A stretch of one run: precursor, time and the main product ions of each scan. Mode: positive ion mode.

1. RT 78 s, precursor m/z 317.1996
145.075 / 100; 105.039 / 71; 171.094 / 70; 119.056 / 66; 161.073 / 62; 133.074 / 61; 107.054 / 60; 157.077 / 57; 143.059 / 56; 159.093 / 54

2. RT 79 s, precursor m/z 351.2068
145.074 / 100; 173.073 / 87; 157.076 / 87; 119.056 / 83; 133.074 / 76; 175.090 / 75; 105.039 / 75; 171.095 / 71; 161.072 / 63; 131.058 / 62

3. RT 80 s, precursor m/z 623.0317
623.032 / 100; 540.004 / 80; 477.985 / 29; 558.016 / 23; 393.963 / 17; 455.982 / 16; 475.989 / 15; 413.968 / 12; 415.967 / 10; 541.009 / 10

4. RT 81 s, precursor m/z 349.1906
105.039 / 100; 119.057 / 99; 157.077 / 95; 161.072 / 95; 159.092 / 93; 163.052 / 91; 173.074 / 84; 131.058 / 83; 135.053 / 81; 145.077 / 79

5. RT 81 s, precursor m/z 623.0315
623.031 / 100; 540.003 / 73; 477.986 / 30; 558.015 / 22; 475.992 / 18; 455.982 / 16; 393.964 / 14; 413.970 / 11; 331.943 / 8; 541.006 / 8

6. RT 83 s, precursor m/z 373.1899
373.190 / 100; 371.174 / 34; 217.067 / 10; 147.055 / 6; 247.112 / 6; 189.069 / 5; 355.181 / 5; 259.116 / 5; 357.159 / 4; 203.047 / 4

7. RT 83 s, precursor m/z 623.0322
623.032 / 100; 540.004 / 80; 477.985 / 31; 558.015 / 23; 475.989 / 16; 393.964 / 15; 455.982 / 14; 413.970 / 12; 415.967 / 9; 541.005 / 8

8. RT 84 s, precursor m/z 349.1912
145.075 / 100; 131.059 / 85; 119.056 / 72; 107.056 / 72; 161.072 / 68; 135.053 / 64; 147.055 / 64; 177.070 / 62; 173.073 / 58; 133.073 / 56

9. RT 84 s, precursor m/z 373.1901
373.189 / 100; 371.174 / 54; 247.113 / 35; 189.069 / 9; 355.179 / 7; 217.066 / 7; 357.161 / 6; 171.093 / 5; 233.100 / 5; 131.056 / 5

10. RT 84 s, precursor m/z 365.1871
177.068 / 100; 145.076 / 76; 157.077 / 74; 133.075 / 72; 149.071 / 67; 131.058 / 67; 161.072 / 62; 109.033 / 58; 147.055 / 56; 119.056 / 55

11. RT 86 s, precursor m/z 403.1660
271.081 / 100; 358.227 / 81; 387.172 / 37; 403.165 / 34; 371.136 / 24; 359.233 / 21; 373.154 / 14; 357.119 / 14; 401.181 / 13; 369.157 / 12

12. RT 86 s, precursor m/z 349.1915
349.188 / 100; 161.073 / 94; 105.038 / 79; 147.055 / 79; 131.058 / 77; 173.073 / 73; 149.071 / 67; 157.077 / 67; 109.034 / 66; 119.056 / 66

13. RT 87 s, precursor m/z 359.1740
359.174 / 100; 357.195 / 11; 357.158 / 5; 119.057 / 2; 105.040 / 2; 183.097 / 1; 133.074 / 1; 93.036 / 1; 143.059 / 1; 201.072 / 1

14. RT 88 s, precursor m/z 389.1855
389.186 / 100; 387.170 / 54; 177.069 / 19; 341.126 / 14; 175.053 / 12; 371.176 / 11; 369.160 / 9; 329.159 / 9; 147.055 / 9; 357.158 / 8

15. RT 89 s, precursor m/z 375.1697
233.098 / 100; 343.141 / 31; 373.190 / 29; 247.114 / 12; 375.169 / 10; 234.101 / 10; 287.114 / 6; 344.142 / 4; 145.074 / 3; 177.069 / 3

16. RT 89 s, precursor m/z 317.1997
145.075 / 100; 159.094 / 96; 175.090 / 91; 157.077 / 84; 119.056 / 84; 133.074 / 82; 171.095 / 76; 143.060 / 73; 147.091 / 71; 161.072 / 70

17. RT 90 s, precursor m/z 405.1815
403.202 / 100; 405.184 / 45; 259.118 / 22; 219.045 / 21; 357.122 / 20; 233.098 / 16; 387.170 / 15; 373.190 / 14; 389.189 / 14; 358.228 / 8

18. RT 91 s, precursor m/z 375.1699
233.098 / 100; 373.189 / 62; 203.048 / 30; 343.141 / 26; 375.167 / 18; 234.102 / 10; 247.113 / 10; 217.066 / 7; 357.163 / 6; 191.049 / 5

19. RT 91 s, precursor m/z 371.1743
371.174 / 100; 233.096 / 15; 203.049 / 10; 369.158 / 7; 341.160 / 6; 369.197 / 5; 355.178 / 5; 107.057 / 4; 159.092 / 4; 175.089 / 4

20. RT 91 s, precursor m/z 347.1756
163.052 / 100; 145.076 / 75; 147.055 / 70; 157.077 / 68; 105.039 / 64; 135.053 / 62; 131.059 / 61; 175.052 / 58; 119.057 / 57; 143.059 / 57

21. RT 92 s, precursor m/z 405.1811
403.201 / 100; 405.181 / 86; 357.122 / 44; 403.167 / 42; 247.115 / 31; 373.156 / 24; 259.114 / 24; 219.048 / 23; 373.189 / 22; 233.097 / 21

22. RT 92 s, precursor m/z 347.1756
135.053 / 100; 105.038 / 94; 131.058 / 90; 145.076 / 82; 157.078 / 78; 147.056 / 77; 119.056 / 73; 163.051 / 71; 133.074 / 71; 161.072 / 65

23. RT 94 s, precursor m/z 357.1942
357.194 / 100; 355.179 / 15; 145.077 / 7; 105.039 / 5; 173.072 / 5; 183.094 / 5; 182.087 / 5; 129.044 / 4; 171.093 / 4; 155.063 / 4

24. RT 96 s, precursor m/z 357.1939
357.194 / 100; 343.177 / 26; 355.179 / 21; 133.075 / 9; 355.213 / 8; 105.036 / 8; 157.075 / 7; 183.094 / 7; 151.084 / 7; 185.110 / 6

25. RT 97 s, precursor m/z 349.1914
145.076 / 100; 119.056 / 77; 149.072 / 67; 173.074 / 64; 147.055 / 60; 107.054 / 59; 133.074 / 57; 161.073 / 51; 175.089 / 51; 159.094 / 49

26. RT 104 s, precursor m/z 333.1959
175.089 / 100; 119.057 / 58; 105.039 / 52; 135.054 / 44; 157.078 / 43; 133.073 / 37; 147.092 / 36; 131.058 / 36; 161.072 / 36; 109.034 / 34

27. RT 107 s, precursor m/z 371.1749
371.174 / 100; 369.162 / 11; 355.180 / 6; 135.052 / 6; 105.037 / 6; 175.085 / 5; 341.161 / 5; 93.038 / 4; 149.072 / 4; 197.114 / 4

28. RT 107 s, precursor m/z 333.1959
175.089 / 100; 135.053 / 100; 119.056 / 92; 133.074 / 92; 109.034 / 90; 105.039 / 79; 149.071 / 78; 159.094 / 77; 157.077 / 71; 145.077 / 70

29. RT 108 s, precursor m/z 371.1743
371.174 / 100; 369.156 / 6; 93.036 / 5; 105.039 / 4; 159.091 / 4; 217.066 / 4; 369.196 / 4; 111.052 / 4; 353.161 / 3; 209.111 / 3

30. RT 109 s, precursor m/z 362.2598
343.176 / 100; 119.056 / 78; 131.057 / 73; 159.093 / 68; 145.074 / 64; 157.077 / 63; 171.095 / 62; 161.073 / 60; 169.079 / 60; 105.039 / 58

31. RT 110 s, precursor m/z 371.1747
371.174 / 100; 369.162 / 8; 119.058 / 5; 355.177 / 5; 189.069 / 5; 105.038 / 5; 107.058 / 5; 327.182 / 5; 271.118 / 4; 173.071 / 4

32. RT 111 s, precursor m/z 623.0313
623.031 / 100; 540.004 / 88; 477.985 / 36; 558.015 / 33; 475.990 / 20; 393.965 / 20; 455.982 / 14; 541.005 / 12; 413.971 / 11; 415.965 / 11

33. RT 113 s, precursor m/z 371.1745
371.175 / 100; 369.158 / 7; 147.058 / 6; 369.193 / 6; 355.175 / 5; 119.054 / 4; 105.039 / 4; 143.060 / 4; 121.074 / 4; 161.108 / 4

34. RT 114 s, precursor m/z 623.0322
623.032 / 100; 540.004 / 83; 477.986 / 29; 558.015 / 22; 393.964 / 17; 455.983 / 17; 475.990 / 16; 413.972 / 12; 415.966 / 10; 331.943 / 9

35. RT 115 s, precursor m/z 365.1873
105.039 / 100; 145.076 / 94; 119.057 / 93; 163.052 / 88; 177.069 / 82; 107.056 / 76; 131.059 / 75; 135.053 / 73; 147.055 / 67; 133.074 / 66

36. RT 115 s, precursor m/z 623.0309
623.032 / 100; 540.004 / 79; 477.986 / 30; 558.014 / 26; 393.965 / 14; 475.989 / 14; 455.982 / 13; 413.971 / 12; 415.967 / 10; 541.006 / 8

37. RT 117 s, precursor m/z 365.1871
105.039 / 100; 163.052 / 100; 119.057 / 98; 177.068 / 94; 145.076 / 92; 135.054 / 87; 173.074 / 84; 197.112 / 78; 147.055 / 74; 133.074 / 72

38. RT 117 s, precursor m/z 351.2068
145.076 / 100; 161.073 / 97; 147.091 / 91; 105.039 / 89; 135.054 / 88; 119.055 / 84; 143.059 / 82; 177.068 / 79; 131.058 / 72; 159.093 / 70

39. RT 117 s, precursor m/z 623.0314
623.032 / 100; 540.004 / 89; 477.984 / 30; 558.015 / 25; 455.982 / 17; 475.988 / 16; 393.962 / 14; 413.971 / 12; 541.007 / 11; 415.963 / 9

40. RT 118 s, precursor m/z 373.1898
373.190 / 100; 371.174 / 26; 355.184 / 3; 109.072 / 3; 145.076 / 3; 164.059 / 2; 327.179 / 2; 107.055 / 2; 169.080 / 2; 177.068 / 2

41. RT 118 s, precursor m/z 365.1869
105.038 / 100; 145.075 / 97; 131.058 / 94; 177.069 / 84; 173.073 / 80; 143.059 / 75; 119.057 / 73; 107.055 / 73; 159.094 / 58; 313.167 / 57

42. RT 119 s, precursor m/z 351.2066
145.076 / 100; 135.053 / 85; 105.038 / 81; 143.060 / 81; 161.072 / 79; 175.089 / 71; 157.077 / 69; 133.074 / 65; 173.073 / 64; 147.055 / 63

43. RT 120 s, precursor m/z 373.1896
373.190 / 100; 371.174 / 22; 217.066 / 7; 297.195 / 4; 327.145 / 3; 171.095 / 3; 84.994 / 3; 195.152 / 3; 107.055 / 3; 177.144 / 2

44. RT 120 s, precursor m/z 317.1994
105.039 / 100; 107.054 / 97; 119.057 / 91; 161.072 / 90; 145.076 / 87; 131.058 / 87; 157.078 / 86; 147.091 / 76; 143.061 / 75; 133.074 / 74

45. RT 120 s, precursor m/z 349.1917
145.076 / 100; 147.055 / 93; 159.057 / 88; 135.053 / 86; 105.039 / 82; 131.058 / 73; 119.057 / 71; 149.069 / 68; 175.053 / 66; 157.077 / 58

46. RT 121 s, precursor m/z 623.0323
623.032 / 100; 540.004 / 76; 477.986 / 29; 558.014 / 25; 393.963 / 16; 475.989 / 14; 455.981 / 14; 415.965 / 10; 541.008 / 10; 331.943 / 9

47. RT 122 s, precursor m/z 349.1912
157.077 / 100; 119.056 / 90; 145.075 / 88; 135.053 / 76; 133.074 / 73; 173.073 / 71; 159.057 / 70; 147.054 / 67; 161.072 / 64; 149.071 / 64

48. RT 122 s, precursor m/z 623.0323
623.032 / 100; 540.003 / 71; 477.985 / 25; 558.014 / 23; 475.991 / 16; 393.963 / 15; 455.984 / 14; 413.972 / 10; 541.007 / 8; 415.966 / 8

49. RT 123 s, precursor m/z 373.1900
373.191 / 100; 371.174 / 29; 217.067 / 15; 84.994 / 12; 177.068 / 7; 297.193 / 6; 131.057 / 4; 157.079 / 3; 95.053 / 3; 133.073 / 3

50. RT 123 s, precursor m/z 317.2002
145.076 / 100; 175.089 / 94; 173.111 / 81; 119.056 / 78; 159.093 / 78; 133.075 / 77; 107.056 / 74; 149.071 / 74; 105.039 / 72; 147.092 / 65

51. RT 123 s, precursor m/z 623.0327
623.033 / 100; 540.004 / 80; 477.985 / 33; 558.015 / 23; 475.990 / 16; 393.964 / 15; 455.986 / 14; 415.967 / 10; 413.972 / 10; 541.007 / 8

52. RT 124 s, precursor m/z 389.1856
343.142 / 100; 389.185 / 66; 233.098 / 33; 387.171 / 21; 344.144 / 18; 357.156 / 16; 371.172 / 9; 163.049 / 8; 231.119 / 6; 187.054 / 6

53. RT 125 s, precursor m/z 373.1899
373.190 / 100; 371.176 / 23; 177.069 / 19; 133.073 / 7; 145.075 / 7; 217.066 / 7; 121.072 / 6; 163.051 / 6; 157.078 / 6; 107.054 / 5

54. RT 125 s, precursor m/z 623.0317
623.032 / 100; 540.004 / 80; 477.985 / 33; 558.015 / 25; 475.989 / 17; 393.964 / 16; 455.983 / 15; 541.007 / 11; 413.972 / 10; 415.967 / 9

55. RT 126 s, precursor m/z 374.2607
374.261 / 100; 177.069 / 33; 163.051 / 10; 173.073 / 10; 166.062 / 9; 157.077 / 9; 119.055 / 9; 175.053 / 8; 143.059 / 8; 149.071 / 8

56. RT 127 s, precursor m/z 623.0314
623.032 / 100; 540.003 / 79; 477.987 / 33; 558.016 / 26; 393.962 / 17; 455.983 / 15; 475.988 / 13; 541.007 / 10; 331.941 / 9; 413.970 / 9

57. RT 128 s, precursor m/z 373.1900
373.190 / 100; 371.173 / 16; 177.068 / 5; 143.058 / 4; 163.051 / 4; 159.092 / 4; 355.174 / 4; 166.062 / 2; 145.077 / 2; 147.056 / 2

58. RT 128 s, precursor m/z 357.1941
357.194 / 100; 355.179 / 49; 341.159 / 23; 355.216 / 22; 105.039 / 16; 147.093 / 15; 145.079 / 14; 171.094 / 14; 131.058 / 13; 169.080 / 12

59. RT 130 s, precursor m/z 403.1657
373.190 / 100; 257.063 / 88; 403.164 / 61; 401.184 / 53; 327.183 / 41; 357.121 / 33; 359.170 / 30; 355.178 / 27; 188.025 / 26; 369.160 / 20

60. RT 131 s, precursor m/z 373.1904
373.190 / 100; 371.175 / 37; 171.095 / 4; 357.197 / 4; 331.178 / 4; 355.180 / 3; 187.089 / 3; 163.050 / 3; 149.071 / 3; 261.132 / 3

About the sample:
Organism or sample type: Lobophytum sp.
Instrument: maXis
Material: soft coral extract
Dataset: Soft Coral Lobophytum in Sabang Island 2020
